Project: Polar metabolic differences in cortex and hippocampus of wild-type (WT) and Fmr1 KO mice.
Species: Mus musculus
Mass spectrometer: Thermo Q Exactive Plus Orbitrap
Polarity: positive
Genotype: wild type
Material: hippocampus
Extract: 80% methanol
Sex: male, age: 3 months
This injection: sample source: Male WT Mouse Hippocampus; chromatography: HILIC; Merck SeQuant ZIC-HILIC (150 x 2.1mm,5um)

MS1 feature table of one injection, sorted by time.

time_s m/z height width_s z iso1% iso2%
696 853.573 2.9e5 12 - - -
696 716.193 2.9e5 15 - - -
696 964.602 2.7e5 13 - - -
696 693.186 2.7e5 19 - - -
696 765.550 2.6e5 17 - - -
696 652.882 2.6e5 22 - - -
696 693.061 2.5e5 19 - - -
696 794.213 2.5e5 19 - - -
696 716.257 2.4e5 22 - - -
696 853.497 2.4e5 12 - - -
696 765.517 2.3e5 17 - - -
696 653.117 2.2e5 15 - - -
696 718.545 2.2e5 12 - - -
696 792.748 2.2e5 16 - - -
696 924.703 1.9e5 13 - - -
696 671.087 1.5e5 10 - - -
696 793.320 1.4e5 7 - - -
696 763.165 1.1e5 10 - - -
697 739.698 5.3e5 16 - - -
697 341.003 5.3e5 23 - - -
697 765.378 5.2e5 15 - - -
697 693.687 4.9e5 15 - - -
697 792.712 4.0e5 16 - - -
697 672.544 3.9e5 10 - - -
697 821.998 3.8e5 9 - - -
697 693.126 3.6e5 10 - - -
697 715.901 3.6e5 16 - - -
697 672.818 2.9e5 10 - - -
697 792.785 2.6e5 9 - - -
697 793.462 2.3e5 10 - - -
697 693.094 2.3e5 16 - - -
697 792.103 2.1e5 15 - - -
697 853.612 2.0e5 20 - - -
697 276.155 1.0e5 10 - - -
699 821.960 5.1e5 15 - - -
699 739.998 4.7e5 13 - - -
699 765.413 3.8e5 16 - - -
699 693.499 2.8e5 17 - - -
699 652.823 2.3e5 16 - - -
699 718.579 2.2e5 13 - - -
699 715.642 2.1e5 12 - - -
699 887.796 2.0e5 19 - - -
699 964.734 1.7e5 17 - - -
699 924.328 1.6e5 10 - - -
700 765.447 4.9e5 17 - - -
700 672.635 4.8e5 13 - - -
700 693.779 3.4e5 17 - - -
700 795.496 3.0e5 13 - - -
700 822.072 2.8e5 29 - - -
700 740.032 2.8e5 19 - - -
700 652.911 2.7e5 26 - - -
700 652.971 2.6e5 13 - - -
700 716.161 2.6e5 17 - - -
700 887.635 2.4e5 19 - - -
700 717.484 2.1e5 13 - - -
700 740.099 1.7e5 17 - - -
700 362.985 1.4e5 19 - - -
700 795.640 1.2e5 16 - - -
702 740.565 3.1e5 10 - - -
702 924.745 1.9e5 10 - - -
702 742.430 1.7e5 17 - - -
702 934.163 1.4e5 17 - - -
703 672.696 3.3e5 20 - - -
703 795.424 2.2e5 9 - - -
703 741.366 2.1e5 15 - - -
703 675.120 1.3e5 13 - - -
705 696.124 2.9e5 16 - - -
705 715.836 2.8e5 12 - - -
705 742.598 2.4e5 19 - - -
705 675.149 2.4e5 9 - - -
705 932.827 2.3e5 16 - - -
705 322.992 1.8e5 19 - - -
705 340.019 1.8e5 16 - - -
705 987.643 1.5e5 10 - - -
706 406.145 8.3e4 7 - - -
708 933.441 2.0e5 15 - - -
708 189.135 1.4e5 20 - - -
709 933.552 3.4e5 17 - - -
709 884.629 3.2e5 13 - - -
710 934.108 2.0e5 23 - - -
710 840.650 1.3e5 9 - - -
712 145.105 1.7e5 19 - - -
712 340.063 1.3e5 22 - - -
712 840.348 1.2e5 34 - - -
715 84.081 3.0e5 23 - - -
715 693.718 2.4e5 9 - - -
718 523.998 3.3e5 23 - - -
719 821.925 1.4e5 10 - - -
719 405.009 9.8e4 10 - - -
719 545.964 9.7e4 18 - - -
719 765.479 7.5e4 15 - - -
721 215.154 5.5e5 15 - - -
721 740.000 1.0e5 13 - - -
722 885.000 1.0e5 9 - - -
722 124.087 8.1e4 7 - - -
725 989.877 1.4e5 18 - - -
726 152.057 1.1e5 31 - - -
726 124.041 9.4e4 229 - - -
726 220.925 8.0e4 28 - - -
728 932.773 1.5e5 12 - - -
728 203.007 1.3e5 48 - - -
729 840.497 1.3e5 31 - - -
729 765.377 1.2e5 12 - - -
729 205.086 7.5e4 9 - - -
729 672.544 6.9e4 10 - - -
731 988.407 3.0e5 13 - - -
731 884.945 1.2e5 22 - - -
734 325.160 1.3e5 19 - - -
734 714.725 1.2e5 44 - - -
735 884.472 1.5e5 44 - - -
737 128.954 1.4e5 52 - - -
737 693.654 1.3e5 12 - - -
737 988.231 7.8e4 17 - - -
737 428.275 6.5e4 15 - - -
738 157.170 4.9e5 83 - - -
738 840.600 1.2e5 13 - - -
738 164.930 7.3e4 25 - - -
740 884.578 3.4e5 13 - - -
743 884.734 3.4e5 7 - - -
743 142.948 1.3e5 57 - - -
743 286.958 7.3e4 29 - - -
744 934.883 1.2e5 20 - - -
744 792.642 9.3e4 9 - - -
744 987.584 8.8e4 16 - - -
745 934.163 1.9e5 10 - - -
745 672.758 1.3e5 10 - - -
745 933.442 1.1e5 25 - - -
747 933.774 5.6e5 39 - - -
747 765.204 1.1e5 9 - - -
747 716.065 1.0e5 10 - - -
748 739.831 1.8e5 10 - - -
748 740.000 1.8e5 12 - - -
748 932.883 1.5e5 7 - - -
748 714.558 1.2e5 12 - - -
748 714.643 1.1e5 13 - - -
750 218.186 3.7e5 39 - - -
750 840.648 1.3e5 35 - - -
751 90.055 8.9e4 29 - - -
753 933.607 4.5e5 16 - - -
753 232.165 2.5e5 22 - - -
753 739.897 1.5e5 17 - - -
753 932.829 1.1e5 12 - - -
753 112.076 8.9e4 23 - - -
753 740.066 8.5e4 13 - - -
753 241.154 6.2e4 15 - - -
754 147.107 1.2e5 17 - - -
754 286.056 8.7e4 13 - - -
754 214.099 7.2e4 32 - - -
756 367.134 2.5e5 17 - - -
756 932.775 2.0e5 13 - - -
756 360.032 1.1e5 13 - - -
757 191.103 5.3e5 20 - - -
757 358.200 4.8e5 17 1 16 -
757 191.077 3.7e5 28 - - -
757 210.109 2.2e5 26 - - -
757 304.066 2.1e5 19 - - -
757 209.075 1.3e5 29 - - -
757 366.040 1.2e5 20 - - -
757 739.864 9.8e4 15 - - -
757 173.128 9.4e4 17 - - -
757 276.071 8.5e4 15 - - -
759 148.110 1.4e5 17 - - -
759 989.822 1.3e5 6 - - -
759 212.106 8.2e4 26 - - -
759 212.084 5.7e4 20 - - -
760 989.054 2.3e5 23 - - -
760 765.238 1.3e5 10 - - -
760 185.069 9.8e4 19 - - -
761 987.701 9.9e4 12 - - -
763 117.102 8.6e4 41 - - -
764 174.124 1.1e5 17 - - -
764 934.885 8.5e4 10 - - -
764 172.169 6.1e4 17 - - -
766 714.559 1.5e5 4 - - -
766 765.343 1.2e5 16 - - -
766 316.284 7.2e4 12 - - -
767 183.186 3.4e5 7 - - -
767 146.980 3.2e5 9 - - -
767 279.093 3.0e5 7 - - -
767 250.051 2.8e5 50 - - -
767 86.097 2.5e5 22 - - -
767 143.118 1.9e5 6 - - -
767 271.143 1.8e5 35 - - -
767 255.097 1.6e5 38 - - -
767 94.066 1.3e5 57 - - -
767 715.998 1.3e5 20 - - -
767 159.100 1.2e5 48 - - -
767 152.057 9.3e4 16 - - -
767 80.050 7.2e4 9 - - -
767 286.237 5.2e4 7 - - -
769 932.887 1.6e5 15 - - -
769 840.350 1.3e5 10 - - -
772 131.162 6.8e4 32 - - -
772 89.071 6.1e4 15 - - -
773 138.074 2.6e5 38 - - -
773 668.012 8.6e4 9 - - -
773 709.703 7.4e4 12 - - -
773 84.012 6.4e4 17 - - -
775 884.629 3.2e5 17 - - -
775 934.163 2.1e5 29 - - -
775 709.638 1.6e5 9 - - -
775 709.953 1.5e5 13 - - -
775 100.025 6.6e4 20 - - -
775 152.070 6.0e4 16 - - -
776 709.577 1.0e5 7 - - -
777 175.109 1.2e5 19 - - -
777 757.015 1.1e5 16 - - -
777 934.220 1.1e5 15 - - -
777 373.321 6.2e4 13 - - -
779 884.470 1.4e5 17 - - -
779 710.014 1.1e5 10 - - -
779 987.763 7.8e4 9 - - -
780 757.214 9.3e4 16 - - -
780 107.071 7.1e4 26 - - -
783 175.111 2.3e5 10 - - -
783 709.762 2.0e5 16 - - -
783 709.701 1.9e5 7 - - -
785 746.474 8.4e4 19 - - -
785 171.100 7.2e4 35 - - -
786 987.584 1.2e5 20 - - -
786 811.157 1.1e5 22 - - -
788 709.828 1.4e5 12 - - -
788 756.880 1.4e5 15 - - -
789 884.682 4.4e5 15 - - -
789 933.996 3.4e5 19 - - -
789 884.891 1.9e5 7 - - -
789 691.881 1.6e5 15 - - -
789 668.191 1.5e5 28 - - -
789 157.108 1.2e5 26 - - -
791 130.098 5.3e5 28 - - -
791 988.877 3.4e5 15 - - -
791 738.138 1.0e5 38 - - -
791 840.548 7.5e4 10 - - -
792 933.941 4.6e5 15 - - -
792 386.206 2.8e5 22 - - -
792 668.073 1.9e5 31 - - -
792 757.149 1.7e5 25 - - -
792 737.871 1.3e5 16 - - -
792 179.090 6.2e4 13 - - -
793 116.071 4.6e5 38 - - -
793 219.109 4.0e5 22 - - -
793 197.101 3.4e5 20 - - -
793 175.127 3.2e5 28 - - -
793 219.083 1.6e5 20 - - -
793 933.108 1.2e5 16 3 129 -
793 238.115 9.9e4 22 - - -
793 114.103 7.8e4 12 - - -
795 884.786 2.8e5 7 - - -
796 175.112 3.1e5 15 - - -
796 738.005 1.6e5 22 - - -
796 765.275 1.0e5 12 - - -
796 934.275 9.0e4 16 - - -
798 175.111 3.1e5 28 - - -
798 112.087 1.1e5 55 - - -
798 175.131 6.9e4 23 - - -
799 260.171 1.3e5 28 - - -
799 85.076 6.3e4 25 - - -
799 76.076 5.5e4 15 - - -
801 737.939 1.5e5 9 - - -
801 885.050 1.0e5 10 - - -
801 709.951 9.0e4 12 - - -
801 252.163 6.3e4 17 - - -
802 988.997 1.7e5 12 - - -
802 691.943 1.1e5 13 - - -
802 122.076 9.4e4 20 - - -
802 932.940 9.3e4 16 - - -
804 692.067 1.1e5 6 - - -
804 932.829 9.7e4 7 - - -
805 142.086 6.4e4 9 - - -
805 136.084 5.9e4 26 - - -
807 716.192 1.1e5 9 - - -
808 83.050 4.7e4 13 - - -
809 127.087 5.6e4 7 - - -
811 884.473 2.3e5 28 - - -
811 757.081 8.4e4 13 - - -
811 156.102 5.9e4 39 - - -
811 201.972 5.6e4 12 - - -
812 160.076 3.3e5 83 - - -
812 118.091 4.5e4 18 - - -
814 274.092 5.3e4 29 - - -
814 109.076 5.3e4 26 - - -
815 840.299 5.9e4 22 - - -
817 709.702 1.4e5 12 - - -
817 137.046 7.1e4 80 - - -
817 149.060 5.0e4 7 - - -
820 203.006 1.0e5 121 - - -
820 330.073 5.7e4 124 - - -
821 840.549 1.0e5 28 - - -
821 840.353 6.6e4 13 - - -
821 219.174 4.8e4 9 - - -
824 125.107 5.6e4 83 - - -
824 123.081 5.4e4 29 - - -
825 202.217 5.1e4 15 - - -
825 79.022 5.0e4 9 - - -
827 987.701 8.1e4 18 - - -
827 144.102 4.1e4 12 - - -
827 253.216 3.9e4 9 - - -
828 884.628 2.2e5 12 - - -
828 691.882 5.6e4 10 - - -
830 314.269 5.7e4 38 - - -
830 241.180 5.4e4 34 - - -
830 111.117 4.9e4 9 - - -
831 147.168 4.2e4 16 - - -
831 116.127 4.0e4 10 - - -
833 934.219 5.7e4 13 - - -
834 933.441 1.0e5 10 - - -
834 989.113 9.1e4 10 - - -
834 739.897 6.8e4 12 - - -
834 716.031 5.7e4 13 - - -
834 142.086 5.4e4 18 - - -
834 160.169 5.1e4 15 - - -
834 201.972 4.6e4 6 - - -
836 103.956 6.0e4 15 - - -
836 99.092 5.2e4 29 - - -
836 159.075 4.8e4 15 - - -
836 124.076 4.7e4 20 - - -
836 166.086 4.5e4 20 - - -
839 932.776 8.2e4 12 - - -
839 96.958 4.2e4 12 - - -
840 761.133 2.0e5 20 - - -
842 762.572 1.6e5 20 - - -
842 811.676 9.3e4 13 - - -
842 145.133 4.7e4 13 - - -
842 102.055 4.4e4 13 - - -
843 761.384 4.1e5 15 1 30 -
843 761.258 4.1e5 18 - - -
843 761.321 3.1e5 18 - - -
843 716.715 1.8e5 7 - - -
843 987.583 1.0e5 13 - - -
843 810.873 9.0e4 18 - - -
843 115.095 5.5e4 42 - - -
844 761.196 3.0e5 25 - - -
844 812.009 2.9e5 16 - - -
844 811.942 2.7e5 18 - - -
844 761.446 2.4e5 20 - - -
844 884.576 2.1e5 23 - - -
844 716.539 1.7e5 13 - - -
844 811.742 1.6e5 10 3 199 -
844 812.341 1.3e5 19 1 59 -
846 215.154 5.3e5 18 - - -
846 811.876 3.1e5 9 - - -
846 988.878 2.7e5 22 - - -
846 811.809 2.6e5 12 - - -
846 716.419 2.0e5 9 - - -
846 869.865 1.8e5 10 - - -
846 762.511 1.3e5 16 - - -
846 869.793 1.2e5 15 - - -
846 813.077 9.3e4 34 3 150 -
846 871.223 8.5e4 9 - - -
846 814.277 7.3e4 10 - - -
846 172.112 7.0e4 29 - - -
846 159.075 6.3e4 15 - - -
846 232.169 5.0e4 13 - - -
847 762.261 2.1e5 16 - - -
847 870.009 1.5e5 9 - - -
847 716.773 1.2e5 19 - - -
847 716.834 1.2e5 18 - - -
847 716.360 1.1e5 15 - - -
847 869.722 7.7e4 29 - - -
847 212.087 4.4e4 13 - - -
849 716.597 2.2e5 19 - - -
849 716.478 1.6e5 15 - - -
849 761.072 1.3e5 15 2 124 -
849 871.297 1.0e5 10 - - -
849 762.322 9.3e4 18 - - -
850 716.656 1.7e5 16 - - -
850 761.632 1.5e5 16 - - -
850 812.942 1.1e5 25 3 106 -
850 813.476 7.0e4 7 - - -
850 677.007 6.7e4 10 - - -
850 130.123 4.5e4 22 - - -
852 761.509 2.7e5 22 - - -
852 934.107 1.7e5 16 - - -
852 870.222 1.2e5 13 - - -
852 760.194 8.3e4 18 - - -
852 869.936 8.1e4 25 - - -
853 933.774 3.9e5 7 - - -
853 812.141 2.0e5 23 - - -
853 812.208 1.8e5 19 - - -
853 762.448 1.4e5 22 - - -
853 761.009 7.4e4 18 - - -
855 716.713 8.1e4 20 - - -
855 139.075 4.3e4 20 - - -
856 988.349 1.9e5 4 - - -
858 812.274 1.3e5 23 - - -
858 101.108 5.5e4 28 - - -
859 813.207 1.0e5 12 - - -
859 987.643 8.9e4 15 - - -
859 762.757 7.5e4 7 - - -
859 145.134 5.6e4 23 - - -
861 884.840 1.2e5 22 - - -
861 101.116 4.7e4 38 - - -
862 884.788 1.3e5 13 - - -
862 75.056 4.8e4 13 - - -
865 988.761 2.3e5 20 - - -
865 96.958 4.5e4 13 - - -
866 884.891 9.9e4 10 - - -
866 338.341 5.8e4 12 - - -
868 989.055 8.1e4 12 - - -
868 840.596 6.2e4 6 - - -
